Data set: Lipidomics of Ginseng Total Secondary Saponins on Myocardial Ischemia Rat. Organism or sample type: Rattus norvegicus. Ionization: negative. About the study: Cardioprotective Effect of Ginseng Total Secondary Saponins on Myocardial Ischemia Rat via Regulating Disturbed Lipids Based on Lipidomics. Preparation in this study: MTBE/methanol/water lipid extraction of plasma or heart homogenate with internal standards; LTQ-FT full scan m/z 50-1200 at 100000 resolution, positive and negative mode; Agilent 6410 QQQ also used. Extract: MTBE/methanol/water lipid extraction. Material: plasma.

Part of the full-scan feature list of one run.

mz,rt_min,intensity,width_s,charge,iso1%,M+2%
949.673,3.48,5.9e3,4,-,-,-
837.592,4.24,2.1e3,20,-,-,-
837.591,4.63,2.0e3,5,-,-,-
453.287,5.04,1.8e3,8,-,-,-
949.674,5.28,1.4e3,8,-,-,-
724.507,5.32,1.3e3,8,-,-,-
453.286,5.68,4.8e3,4,-,-,-
740.493,5.70,2.1e3,19,-,-,-
724.506,5.74,2.2e3,24,-,-,-
660.168,6.21,3.9e3,12,-,-,-
724.506,6.21,2.1e3,9,-,-,-
949.674,6.63,1.7e3,9,-,-,-
580.287,6.96,3.5e3,10,-,-,-
562.316,7.07,4.9e3,9,-,-,-
478.295,7.30,4.8e3,8,-,-,-
555.306,7.30,4.0e3,7,-,-,-
1057.651,7.45,3.0e3,8,-,-,-
566.338,7.47,5.4e3,8,-,-,-
854.502,7.49,1.8e3,7,-,-,-
588.346,7.50,1.2e3,5,-,-,-
1069.651,7.52,5.7e3,4,-,-,-
594.303,7.52,3.9e3,5,-,-,-
629.321,7.60,4.3e3,4,-,-,-
716.475,7.60,4.3e3,29,-,-,-
602.303,7.60,4.0e3,5,-,-,-
742.500,7.60,2.6e3,14,-,-,-
564.405,7.63,1.5e3,15,-,-,-
1151.653,7.65,4.1e3,5,-,-,-
554.303,7.65,3.6e3,14,-,-,-
694.289,7.65,3.0e3,10,-,-,-
588.150,7.65,1.3e3,4,3,130,-
1097.636,7.67,3.2e3,8,-,-,-
553.832,7.67,1.8e3,7,-,-,-
588.019,7.67,1.0e3,13,-,-,-
610.419,7.69,3.6e3,7,-,-,-
677.498,7.69,2.7e3,8,-,-,-
632.357,7.69,2.7e3,7,-,-,-
587.941,7.69,1.6e3,5,-,-,-
588.616,7.69,1.5e3,9,-,-,-
588.095,7.69,1.2e3,4,3,170,-
587.998,7.69,7.7e2,5,-,-,-
588.181,7.72,1.5e3,8,3,105,-
588.056,7.72,9.4e2,5,2,91,-
1019.614,7.74,5.1e3,7,-,-,-
718.289,7.74,4.2e3,7,-,-,-
614.346,7.74,4.0e3,5,-,-,-
1043.614,7.74,2.2e3,7,-,-,-
588.033,7.74,8.8e2,8,2,95,-
627.410,7.76,4.4e3,13,-,-,-
791.491,7.78,4.7e3,36,1,53,-
828.555,7.78,4.3e3,22,1,50,-
995.613,7.79,3.3e3,7,-,-,-
1025.638,7.81,4.8e3,5,-,-,-
600.390,7.81,4.3e3,22,1,36,-
540.231,7.81,1.2e3,5,-,-,-
670.289,7.85,5.4e3,5,-,-,-
1052.657,7.85,5.2e3,5,-,-,-
676.306,7.85,3.2e3,16,-,-,-
904.576,7.85,2.5e3,14,-,-,-
625.309,7.87,2.1e3,14,-,-,-
1110.685,7.89,3.1e3,7,-,-,-
742.500,7.89,2.6e3,16,-,-,-
554.326,7.89,2.4e3,5,-,-,-
550.352,7.96,5.1e3,4,-,-,-
1026.640,8.00,3.6e3,13,-,-,-
939.667,8.00,2.6e3,4,-,-,-
558.324,8.01,5.3e3,14,-,-,-
610.324,8.03,2.3e3,13,-,-,-
608.307,8.03,1.7e3,16,-,-,-
1036.799,8.03,1.4e3,6,-,-,-
1036.582,8.05,3.1e3,7,-,-,-
517.840,8.05,2.5e3,10,2,86,-
541.351,8.05,2.5e3,13,-,-,-
1035.427,8.05,1.9e3,7,3,97,-
1036.825,8.05,1.7e3,6,-,-,-
540.110,8.05,1.7e3,7,3,96,-
1035.889,8.05,1.7e3,4,-,-,-
1035.956,8.05,1.6e3,4,-,-,-
540.101,8.05,1.3e3,5,3,99,-
1036.782,8.07,2.1e3,6,-,-,-
1027.634,8.07,2.1e3,10,-,-,-
1035.290,8.07,1.3e3,6,2,192,-
1035.704,8.08,2.6e3,9,1,101,-
1035.552,8.08,2.3e3,9,-,-,-
1035.525,8.08,1.9e3,9,3,117,-
1036.938,8.08,1.4e3,9,-,-,-
540.206,8.08,1.3e3,9,-,-,-
540.417,8.10,1.8e3,11,-,-,-
540.091,8.10,1.4e3,15,-,-,-
1035.837,8.10,1.3e3,7,-,-,-
541.278,8.10,1.1e3,5,-,-,-
541.324,8.12,5.6e3,11,-,-,-
584.357,8.12,3.4e3,12,-,-,-
532.299,8.12,3.0e3,11,-,-,-
1038.640,8.12,1.4e3,7,-,-,-
1103.613,8.14,1.7e3,8,-,-,-
530.326,8.14,1.0e3,5,-,-,-
598.289,8.16,2.7e3,8,-,-,-
540.461,8.16,1.0e3,9,-,-,-
1129.670,8.17,2.1e3,4,-,-,-
829.560,8.17,2.1e3,13,-,-,-
541.383,8.17,1.6e3,10,-,-,-
627.409,8.23,3.3e3,24,-,-,-
567.341,8.28,3.8e3,9,-,-,-
1077.669,8.32,3.4e3,7,1,87,-
650.309,8.32,3.3e3,8,-,-,-
610.374,8.32,2.6e3,10,-,-,-
651.325,8.32,2.6e3,8,-,-,-
1088.665,8.32,2.5e3,5,-,-,-
566.588,8.32,9.2e2,5,-,-,-
696.305,8.34,4.8e3,9,-,-,-
791.491,8.34,4.7e3,12,1,51,-
624.306,8.34,2.7e3,7,-,-,-
601.394,8.34,1.6e3,13,-,-,-
1155.687,8.36,5.9e3,5,1,67,-
1104.689,8.36,4.5e3,8,1,52,-
702.322,8.36,3.3e3,10,-,-,-
506.319,8.36,3.3e3,12,-,-,-
558.315,8.36,3.1e3,7,-,-,-
567.363,8.36,1.6e3,7,-,-,-
566.371,8.37,5.0e3,8,1,28,-
543.848,8.37,1.3e3,7,-,-,-
566.094,8.37,1.0e3,5,3,159,-
600.390,8.39,4.8e3,23,-,-,-
1075.698,8.41,4.4e3,7,-,-,-
478.295,8.45,3.6e3,7,-,-,-
524.337,8.47,5.8e3,8,-,-,-
592.324,8.47,1.9e3,5,-,-,-
860.550,8.50,3.8e3,11,-,-,-
588.331,8.56,1.4e3,17,-,-,-
494.326,8.58,2.9e3,5,-,-,-
1063.698,8.59,5.9e3,3,-,-,-
571.337,8.61,4.3e3,5,-,-,-
660.350,8.63,4.3e3,5,-,-,-
554.359,8.63,9.8e2,8,-,-,-
620.356,8.68,4.2e3,7,-,-,-
949.674,8.72,2.4e3,12,-,-,-
540.332,8.76,3.9e3,12,-,-,-
652.324,8.89,3.1e3,8,-,-,-
568.647,8.90,1.3e3,5,-,-,-
1159.720,8.92,6.0e3,5,-,-,-
704.338,8.92,4.9e3,14,1,50,-
1108.721,8.92,3.6e3,5,-,-,-
1092.697,8.92,2.9e3,5,-,-,-
559.338,8.92,2.6e3,5,-,-,-
508.333,8.94,2.6e3,14,-,-,-
699.324,8.94,1.8e3,8,-,-,-
568.636,8.94,9.2e2,5,-,-,-
480.310,9.01,5.4e3,4,-,-,-
904.577,9.05,1.4e3,6,-,-,-
698.320,9.07,5.6e3,14,-,-,-
791.491,9.07,5.5e3,7,-,-,-
600.390,9.07,4.2e3,5,-,-,-
653.327,9.09,1.8e3,10,-,-,-
568.653,9.09,1.6e3,10,-,-,-
677.498,9.10,4.2e3,15,-,-,-
610.419,9.10,3.9e3,11,-,-,-
1161.723,9.10,3.9e3,10,-,-,-
545.873,9.10,2.7e3,7,-,-,-
568.082,9.10,1.7e3,15,2,87,-
568.124,9.10,1.7e3,10,2,93,-
567.882,9.10,1.5e3,9,3,148,-
568.662,9.10,1.4e3,9,-,-,-
1091.932,9.10,1.4e3,9,-,-,-
568.699,9.10,1.3e3,6,3,147,-
568.803,9.10,1.2e3,11,-,-,-
568.088,9.10,1.1e3,11,-,-,-
568.140,9.12,2.1e3,7,3,137,-
568.115,9.12,1.9e3,9,2,68,-
568.105,9.12,1.9e3,9,2,112,-
569.291,9.12,1.7e3,14,-,-,-
1092.858,9.12,1.6e3,7,-,-,-
568.133,9.12,1.5e3,10,3,167,-
568.668,9.12,1.5e3,12,-,-,-
569.104,9.12,1.5e3,4,3,88,-
569.236,9.12,1.4e3,5,-,-,-
568.689,9.12,1.4e3,9,-,-,-
568.718,9.12,1.4e3,9,2,64,-
569.229,9.12,1.3e3,10,-,-,-
568.025,9.12,1.3e3,5,2,100,-
567.965,9.12,1.3e3,13,-,-,-
567.866,9.12,1.3e3,6,3,141,-
568.751,9.12,1.3e3,6,2,89,-
569.243,9.12,1.3e3,6,-,-,-
568.626,9.12,1.3e3,9,-,-,-
567.681,9.12,1.2e3,7,3,154,-
568.708,9.12,1.2e3,12,3,153,-
569.511,9.12,1.2e3,6,-,-,-
567.938,9.12,1.2e3,10,-,-,-
612.389,9.14,4.1e3,13,-,-,-
568.641,9.14,1.9e3,6,-,-,-
568.061,9.14,1.6e3,15,2,83,-
568.673,9.14,1.5e3,12,-,-,-
568.076,9.14,1.4e3,7,2,108,-
568.109,9.14,1.4e3,7,2,110,-
568.097,9.14,1.3e3,11,2,107,-
567.990,9.14,1.2e3,10,-,-,-
568.068,9.14,1.2e3,7,2,111,-
568.047,9.14,1.2e3,7,-,-,-
567.956,9.14,1.1e3,7,-,-,-
569.199,9.14,9.3e2,9,-,-,-
725.509,9.16,3.8e3,12,-,-,-
569.274,9.16,1.9e3,6,-,-,-
568.682,9.16,1.5e3,10,3,74,-
568.099,9.16,1.2e3,7,-,-,-
567.855,9.16,8.4e2,8,-,-,-
569.390,9.17,2.7e3,11,-,-,-
568.164,9.17,2.0e3,12,3,114,-
568.543,9.17,1.9e3,9,3,52,-
1092.796,9.17,1.7e3,9,-,-,-
569.262,9.17,1.6e3,14,-,-,-
568.644,9.17,1.1e3,5,-,-,-
568.726,9.17,1.0e3,7,-,-,-
652.324,9.19,4.3e3,12,-,-,-
570.359,9.19,3.2e3,16,-,-,-
568.550,9.19,2.0e3,7,-,-,-
572.374,9.19,1.4e3,6,-,-,-
627.409,9.21,4.1e3,11,-,-,-
626.321,9.21,3.1e3,9,-,-,-
792.494,9.21,2.4e3,9,-,-,-
620.324,9.21,1.6e3,4,-,-,-
600.390,9.23,5.9e3,8,-,-,-
704.338,9.23,5.4e3,8,-,-,-
653.340,9.23,3.2e3,9,-,-,-
480.303,9.23,3.1e3,9,-,-,-
699.324,9.23,1.3e3,8,-,-,-
584.350,9.30,3.5e3,5,-,-,-
611.368,9.32,3.9e3,5,-,-,-
534.358,9.34,5.0e3,5,-,-,-
650.366,9.48,5.6e3,7,-,-,-
949.674,9.50,4.2e3,8,-,-,-
610.420,9.50,2.5e3,9,-,-,-
828.555,9.52,3.6e3,9,-,-,-
742.501,9.52,3.4e3,10,-,-,-
628.413,9.52,1.1e3,8,-,-,-
473.284,9.54,5.9e3,5,1,34,-
540.332,9.54,2.7e3,46,-,-,-
677.498,9.54,2.2e3,5,-,-,-
572.349,9.54,1.7e3,10,-,-,-
864.614,9.61,4.5e3,4,1,58,-
522.357,9.61,2.7e3,8,-,-,-
677.456,9.61,2.4e3,4,-,-,-
651.369,9.65,1.8e3,8,-,-,-
714.413,9.74,2.2e3,3,-,-,-
629.456,9.76,3.5e3,5,-,-,-
677.498,9.79,5.5e3,8,1,51,-
967.667,9.79,3.3e3,7,-,-,-
966.663,9.79,3.3e3,8,-,-,-
600.391,9.79,3.0e3,8,-,-,-
950.677,9.79,2.4e3,22,-,-,-
989.676,9.79,2.1e3,8,-,-,-
610.419,9.81,5.3e3,7,-,-,-
559.474,9.81,4.0e3,4,-,-,-
940.648,9.81,2.9e3,3,-,-,-
627.410,9.83,4.7e3,13,-,-,-
684.366,9.85,3.8e3,5,-,-,-
712.398,10.01,6.0e3,7,1,50,-
664.381,10.07,2.6e3,7,-,-,-
949.673,10.21,5.8e3,13,-,-,-
792.409,10.21,4.5e3,8,-,-,-
610.419,10.21,3.6e3,4,-,-,-
782.380,10.21,2.9e3,10,-,-,-
533.293,10.28,5.9e3,8,-,-,-
582.415,10.36,5.1e3,7,-,-,-
648.426,10.36,4.4e3,5,-,-,-
950.677,10.36,2.5e3,19,-,-,-
677.498,10.39,4.5e3,5,-,-,-
610.419,10.41,5.2e3,5,-,-,-
939.644,10.41,5.0e3,8,-,-,-
966.664,10.41,3.9e3,9,-,-,-
838.595,10.41,3.1e3,8,-,-,-
600.391,10.43,5.3e3,7,-,-,-
836.564,10.43,1.4e3,9,-,-,-
627.409,10.45,5.7e3,20,1,32,-
608.431,10.45,3.3e3,8,-,-,-
479.321,10.50,6.0e3,5,-,-,-
524.278,10.50,5.8e3,5,-,-,-
745.472,10.59,1.3e3,11,-,-,-
634.447,10.61,4.6e3,4,-,-,-
745.371,10.61,9.1e2,7,-,-,-
540.332,10.63,1.8e3,24,-,-,-
735.382,10.67,1.8e3,4,-,-,-
607.422,10.72,2.5e3,5,-,-,-
577.375,10.85,5.7e3,7,-,-,-
698.418,10.96,5.2e3,9,1,36,-
744.424,10.98,4.7e3,8,1,52,-
939.645,10.98,3.7e3,7,-,-,-
600.391,11.00,3.5e3,10,-,-,-
838.595,11.00,1.5e3,20,-,-,-
621.438,11.01,4.6e3,7,-,-,-
677.498,11.01,2.4e3,9,-,-,-
772.455,11.03,4.9e3,9,-,-,-
636.462,11.10,3.4e3,4,-,-,-
540.332,11.14,1.3e3,15,-,-,-
568.363,11.21,3.5e3,11,-,-,-
637.349,11.30,5.3e3,4,-,-,-
715.366,11.30,4.1e3,7,-,-,-
852.459,11.30,3.8e3,4,-,-,-
698.418,11.30,2.4e3,5,-,-,-
664.369,11.32,5.1e3,5,-,-,-
642.387,11.32,4.2e3,4,-,-,-
601.373,11.32,3.9e3,8,-,-,-
790.458,11.40,4.3e3,5,-,-,-
842.557,11.52,2.9e3,13,-,-,-
763.562,11.56,4.1e3,8,-,-,-
791.490,11.56,1.7e3,8,-,-,-
828.519,11.60,4.3e3,4,-,-,-
649.433,11.61,4.2e3,4,-,-,-
804.473,11.63,5.3e3,5,-,-,-
904.575,11.67,9.4e2,8,-,-,-
845.508,11.72,3.4e3,7,-,-,-
698.418,11.72,2.7e3,11,-,-,-
1003.692,11.72,2.4e3,8,-,-,-
831.483,11.74,5.9e3,5,-,-,-
713.454,11.74,1.5e3,20,-,-,-
530.354,11.76,5.4e3,4,-,-,-
479.357,11.76,5.3e3,5,-,-,-
413.279,11.76,5.1e3,10,2,46,-
608.414,11.76,4.9e3,4,-,-,-
901.546,11.76,3.4e3,8,-,-,-
769.501,11.76,2.3e3,9,-,-,-
713.439,11.76,2.0e3,13,-,-,-
725.511,11.76,1.7e3,9,-,-,-
853.530,11.76,1.3e3,8,-,-,-
713.429,11.76,1.2e3,13,-,-,-
740.429,11.76,1.0e3,7,-,-,-
633.438,11.78,3.7e3,5,-,-,-
843.504,11.80,5.6e3,4,-,-,-
949.673,11.80,5.2e3,16,1,52,-
942.643,11.80,4.3e3,8,-,-,-
557.459,11.80,3.0e3,5,-,-,-
829.512,11.80,2.5e3,8,-,-,-
829.577,11.80,1.5e3,5,-,-,-
426.789,11.82,3.1e3,11,-,-,-
677.498,11.82,3.1e3,7,-,-,-
830.533,11.82,2.9e3,10,1,48,-
871.496,11.82,2.9e3,4,-,-,-
805.411,11.82,1.8e3,5,-,-,-
743.503,11.82,1.6e3,10,-,-,-
741.461,11.83,1.4e3,14,-,-,-
853.622,11.83,9.3e2,5,-,-,-
819.521,11.83,7.8e2,9,-,-,-
888.534,11.85,4.8e3,4,-,-,-
838.517,11.85,4.0e3,11,-,-,-
736.481,11.85,2.0e3,9,-,-,-
916.535,11.87,3.6e3,9,-,-,-
791.492,11.87,2.7e3,8,-,-,-
740.564,11.87,7.3e2,8,-,-,-
821.583,11.89,6.0e3,5,-,-,-
856.514,11.89,3.3e3,4,-,-,-
852.578,11.89,2.7e3,7,-,-,-
762.508,11.91,3.5e3,5,-,-,-
818.556,11.92,5.1e3,5,-,-,-
907.535,11.92,4.1e3,8,1,57,-
734.395,11.92,3.0e3,26,-,-,-
815.521,11.92,1.6e3,10,-,-,-
765.578,11.94,5.4e3,4,-,-,-
807.504,11.94,4.9e3,5,-,-,-
713.527,11.94,1.3e3,9,-,-,-
765.528,11.96,3.0e3,5,-,-,-
814.517,11.98,3.1e3,9,-,-,-
875.603,11.98,1.5e3,10,-,-,-
858.406,11.98,1.3e3,7,-,-,-
412.272,12.00,3.7e3,7,-,-,-
833.552,12.00,1.3e3,10,-,-,-
901.507,12.03,5.2e3,5,1,69,-
416.759,12.03,4.6e3,5,-,-,-
790.517,12.03,4.4e3,5,1,38,-
400.272,12.03,4.1e3,7,-,-,-
759.567,12.03,3.4e3,4,-,-,-
883.485,12.03,1.9e3,7,-,-,-
786.509,12.05,5.0e3,4,-,-,-
441.767,12.05,4.3e3,5,-,-,-
740.525,12.05,3.6e3,9,-,-,-
729.179,12.05,3.4e3,7,-,-,-
951.523,12.07,4.4e3,5,1,56,-
909.552,12.07,3.4e3,7,-,-,-
909.524,12.07,2.6e3,11,-,-,-
870.589,12.07,2.0e3,7,-,-,-
763.540,12.07,1.6e3,7,-,-,-
827.520,12.09,2.5e3,4,-,-,-
429.764,12.09,2.4e3,9,-,-,-
827.593,12.09,1.3e3,4,-,-,-
856.546,12.11,2.7e3,6,-,-,-
908.521,12.12,3.8e3,10,-,-,-
934.523,12.12,3.1e3,12,-,-,-
850.007,12.12,1.7e3,10,3,180,-
851.482,12.14,5.2e3,6,-,-,-
851.691,12.14,4.2e3,4,-,-,-
851.437,12.14,3.4e3,7,-,-,-
851.411,12.14,3.3e3,5,3,81,-
850.311,12.14,3.0e3,4,2,111,-
850.913,12.14,3.0e3,6,2,94,-
850.808,12.14,2.8e3,6,3,82,-
850.834,12.14,2.8e3,5,2,83,-
850.294,12.14,2.8e3,6,2,108,-
850.940,12.14,2.8e3,5,2,144,-
850.860,12.14,2.8e3,5,3,83,-
850.852,12.14,2.6e3,11,2,116,-
850.277,12.14,2.4e3,6,2,120,-
